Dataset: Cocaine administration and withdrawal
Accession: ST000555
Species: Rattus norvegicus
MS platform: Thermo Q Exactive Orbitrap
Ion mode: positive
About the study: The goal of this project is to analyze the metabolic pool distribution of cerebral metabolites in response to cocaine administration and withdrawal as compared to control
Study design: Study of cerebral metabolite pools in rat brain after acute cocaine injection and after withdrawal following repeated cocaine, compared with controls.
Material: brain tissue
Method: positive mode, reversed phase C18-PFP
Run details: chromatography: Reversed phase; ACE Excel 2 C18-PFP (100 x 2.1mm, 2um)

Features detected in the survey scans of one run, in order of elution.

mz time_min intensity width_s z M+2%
308.3 0.53 6.9e4 3 - -
254.5 0.53 3.2e4 3 - -
184.2 0.53 5.3e4 4 - -
402.9 0.53 4.9e4 3 - -
142.4 0.53 4.2e4 2 - -
174.0 0.53 3.7e4 4 - -
438.1 0.53 2.9e4 3 - -
135.1 0.54 1.0e5 4 - -
262.8 0.54 6.1e4 3 - -
161.1 0.54 5.8e4 5 - -
515.7 0.54 5.3e4 3 - -
248.0 0.54 4.9e4 4 - -
473.0 0.54 4.7e4 6 - -
255.0 0.54 3.7e4 4 - -
334.8 0.54 3.6e4 3 - -
500.7 0.54 3.5e4 2 - -
610.0 0.54 3.0e4 3 - -
467.2 0.54 2.9e4 4 - -
246.8 0.55 1.2e5 3 - -
400.9 0.55 1.1e5 2 - -
180.9 0.55 1.0e5 4 - -
120.3 0.55 8.1e4 4 - -
248.9 0.55 5.8e4 4 - -
303.7 0.55 5.2e4 2 - -
249.9 0.55 3.8e4 3 - -
513.0 0.55 3.2e4 3 - -
371.0 0.55 3.1e4 3 1 -
556.8 0.55 3.0e4 2 - -
685.8 0.55 2.9e4 5 - -
304.6 0.56 1.5e5 3 - -
233.9 0.56 1.1e5 4 - -
401.3 0.56 9.4e4 3 - -
400.3 0.56 9.0e4 3 - -
402.5 0.56 7.7e4 4 - -
231.0 0.56 5.8e4 3 - -
558.2 0.56 3.2e4 4 - -
256.1 0.56 3.0e4 3 - -
194.9 0.56 7.5e4 4 - -
306.6 0.56 6.7e4 3 - -
251.1 0.56 6.4e4 4 - -
